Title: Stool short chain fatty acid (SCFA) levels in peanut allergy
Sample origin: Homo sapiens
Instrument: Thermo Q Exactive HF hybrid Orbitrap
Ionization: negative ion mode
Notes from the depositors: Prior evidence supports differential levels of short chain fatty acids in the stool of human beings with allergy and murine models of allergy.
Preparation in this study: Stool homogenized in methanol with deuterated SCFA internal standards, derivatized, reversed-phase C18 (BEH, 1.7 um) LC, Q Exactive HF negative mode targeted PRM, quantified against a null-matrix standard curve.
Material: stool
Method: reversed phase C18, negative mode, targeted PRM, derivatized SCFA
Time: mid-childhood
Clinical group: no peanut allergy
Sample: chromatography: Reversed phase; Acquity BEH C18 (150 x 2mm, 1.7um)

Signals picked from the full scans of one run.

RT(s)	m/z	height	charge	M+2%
490	224.5243	1.8e4	-	-
490	427.8578	1.6e4	-	-
490	197.0810	1.1e4	-	-
490	427.9877	2.7e4	-	-
490	235.9439	2.7e4	-	-
490	288.9361	2.5e4	-	-
490	325.0033	2.1e4	-	-
490	393.1716	1.9e4	-	-
490	222.8853	1.6e4	-	-
490	307.0310	2.4e4	-	-
490	259.0618	2.1e4	-	-
490	263.0046	2.1e4	-	-
490	357.1856	2.1e4	-	-
491	361.9975	2.6e4	-	-
491	209.1114	2.3e4	-	-
491	316.8963	2.2e4	-	-
491	401.0269	2.1e4	-	-
491	263.1558	2.0e4	-	-
491	436.0211	1.9e4	-	-
491	318.9992	1.8e4	-	-
491	196.9461	1.8e4	-	-
491	229.1075	1.6e4	-	-
491	282.9359	1.5e4	-	-
492	260.0771	2.5e4	-	-
492	182.9764	2.3e4	-	-
492	394.8909	1.4e4	-	-
492	316.9055	1.4e4	-	-
492	343.9055	2.7e4	-	-
492	311.9340	2.6e4	-	-
492	401.9250	2.3e4	-	-
492	356.9818	2.2e4	-	-
492	187.9335	2.0e4	-	-
492	445.1838	1.9e4	-	-
492	190.9036	1.7e4	-	-
492	320.0647	2.7e4	-	-
492	174.9959	2.0e4	-	-
492	324.0130	1.8e4	-	-
492	218.9816	1.4e4	-	-
492	199.0967	1.3e4	-	-
493	436.8765	2.7e4	-	-
493	443.8649	2.7e4	-	-
493	320.9762	1.9e4	-	-
493	481.1605	1.3e4	-	-
493	288.9529	1.2e4	-	-
493	331.9320	2.0e4	-	-
493	230.8993	1.9e4	-	-
493	175.9676	1.7e4	-	-
493	227.0377	1.6e4	-	-
493	265.1475	1.5e4	-	-
493	283.1006	1.4e4	-	-
493	199.0579	1.3e4	-	-
493	339.9081	1.2e4	-	-
493	168.0291	1.2e4	-	-
493	325.9007	1.1e4	-	-
493	180.9285	1.1e4	-	-
493	228.0952	9.5e3	-	-
493	255.9214	2.3e4	-	-
493	292.8701	1.3e4	-	-
493	182.9875	1.3e4	-	-
493	218.9338	1.2e4	-	-
493	231.3304	1.1e4	-	-
493	156.9146	7.0e3	-	-
494	294.8847	1.8e4	-	-
494	228.1880	1.0e4	-	-
494	400.9089	1.0e4	-	-
494	199.9388	1.0e4	-	-
494	280.9378	7.8e3	-	-
494	252.9962	1.5e4	-	-
494	265.0303	9.9e3	-	-
494	314.9236	8.1e3	-	-
494	344.1613	6.2e3	-	-
494	324.8819	1.6e4	-	-
494	224.8823	1.5e4	-	-
494	359.8707	1.4e4	-	-
494	494.1192	1.2e4	-	-
494	388.8908	1.0e4	-	-
494	214.1068	9.9e3	-	-
494	244.8971	9.5e3	-	-
494	235.9897	9.3e3	-	-
494	352.9117	9.0e3	-	-
495	215.0091	1.8e4	-	-
495	322.1597	7.3e3	-	-
495	316.8869	9.2e3	-	-
495	312.9348	7.7e3	-	-
495	174.9136	1.7e4	-	-
495	392.8693	8.4e3	-	-
495	295.0795	6.7e3	-	-
495	259.0132	6.2e3	-	-
496	229.1439	8.7e3	-	-
496	284.8858	6.8e3	-	-
496	194.9456	6.2e3	-	-
496	265.8895	1.9e4	-	-
496	299.1319	1.4e4	-	-
496	243.1233	1.3e4	-	-
496	197.0810	1.1e4	-	-
496	399.9194	8.3e3	-	-
496	385.1324	7.0e3	-	-
496	444.8905	6.5e3	-	-
496	177.9046	6.5e3	-	-
496	185.0422	7.0e3	-	-
